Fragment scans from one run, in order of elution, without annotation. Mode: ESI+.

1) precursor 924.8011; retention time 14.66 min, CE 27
data = [
    (81.069, 13),
    (95.085, 15),
    (107.085, 7),
    (109.101, 12),
    (121.100, 10),
    (135.116, 6),
    (263.235, 11),
    (337.271, 8),
    (597.484, 10),
    (599.500, 50),
    (601.514, 12),
    (625.514, 6),
    (627.530, 100),
    (629.547, 9)
]

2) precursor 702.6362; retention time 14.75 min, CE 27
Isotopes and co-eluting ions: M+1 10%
data = [
    (89.005, 17),
    (91.001, 9),
    (115.021, 34),
    (116.024, 8),
    (117.016, 17),
    (143.015, 100),
    (144.019, 31),
    (145.011, 55),
    (161.026, 8),
    (163.022, 4),
    (414.309, 5),
    (415.305, 5)
]

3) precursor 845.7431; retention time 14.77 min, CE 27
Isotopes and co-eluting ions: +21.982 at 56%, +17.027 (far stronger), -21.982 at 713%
data = [
    (81.069, 17),
    (95.085, 24),
    (184.072, 70),
    (547.469, 76),
    (548.472, 100),
    (549.484, 34),
    (572.471, 17),
    (573.483, 21),
    (575.499, 32),
    (576.503, 24),
    (599.498, 15),
    (600.503, 43),
    (601.515, 19),
    (602.519, 20)
]

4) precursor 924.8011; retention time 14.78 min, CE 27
data = [
    (81.070, 24),
    (94.064, 16),
    (95.085, 32),
    (109.101, 22),
    (121.100, 22),
    (123.116, 19),
    (263.235, 18),
    (577.516, 21),
    (599.499, 48),
    (605.542, 27),
    (608.563, 28),
    (609.568, 21),
    (623.548, 16),
    (627.531, 100)
]

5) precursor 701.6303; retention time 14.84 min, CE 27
data = [
    (89.005, 16),
    (115.021, 33),
    (143.015, 100),
    (144.019, 16),
    (161.026, 8),
    (414.309, 4)
]

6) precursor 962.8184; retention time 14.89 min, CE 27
data = [
    (80.049, 100),
    (577.514, 23),
    (663.588, 6),
    (671.592, 6),
    (689.604, 9)
]

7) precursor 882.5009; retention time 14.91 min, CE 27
data = [
    (98.082, 36),
    (253.136, 37),
    (354.426, 41),
    (406.741, 39),
    (406.773, 35),
    (407.889, 35),
    (427.283, 39),
    (475.545, 35),
    (599.493, 100),
    (600.500, 46),
    (601.508, 50),
    (602.514, 54),
    (603.523, 45),
    (625.505, 51)
]

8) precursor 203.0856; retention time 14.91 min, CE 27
data = [
    (85.926, 92),
    (97.101, 96),
    (130.935, 100)
]

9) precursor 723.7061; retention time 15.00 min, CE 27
data = [
    (255.230, 18),
    (256.234, 9),
    (283.261, 16),
    (284.264, 12),
    (311.293, 1),
    (312.296, 2),
    (322.206, 1),
    (466.458, 6),
    (467.461, 12),
    (494.489, 5),
    (495.494, 9),
    (551.324, 1),
    (607.386, 1),
    (723.701, 100)
]

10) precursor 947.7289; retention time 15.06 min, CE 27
data = [
    (82.906, 21),
    (88.050, 65),
    (88.075, 52),
    (160.195, 20),
    (321.877, 22),
    (362.892, 26),
    (366.416, 23),
    (579.321, 23),
    (604.532, 27),
    (678.674, 29),
    (815.954, 22),
    (879.737, 100)
]

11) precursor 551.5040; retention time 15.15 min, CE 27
data = [
    (81.070, 10),
    (83.085, 9),
    (85.101, 9),
    (95.085, 21),
    (97.101, 8),
    (109.101, 14),
    (111.116, 3),
    (123.116, 8),
    (125.131, 3),
    (137.131, 4),
    (151.147, 2),
    (239.235, 15),
    (406.942, 2),
    (551.500, 100)
]

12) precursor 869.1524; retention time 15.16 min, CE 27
data = [
    (75.064, 53),
    (96.048, 64),
    (184.072, 100),
    (285.767, 71),
    (297.297, 59),
    (303.859, 62),
    (561.910, 67),
    (579.522, 85),
    (580.525, 61)
]

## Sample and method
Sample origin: Helicoverpa armigera
Acquired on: Thermo Fusion Tribrid Orbitrap
Medium: artificial diet
Material: whole larvae
Method: positive mode
Time: late response (48 h)
Treatment: artificial diet (control)
Sample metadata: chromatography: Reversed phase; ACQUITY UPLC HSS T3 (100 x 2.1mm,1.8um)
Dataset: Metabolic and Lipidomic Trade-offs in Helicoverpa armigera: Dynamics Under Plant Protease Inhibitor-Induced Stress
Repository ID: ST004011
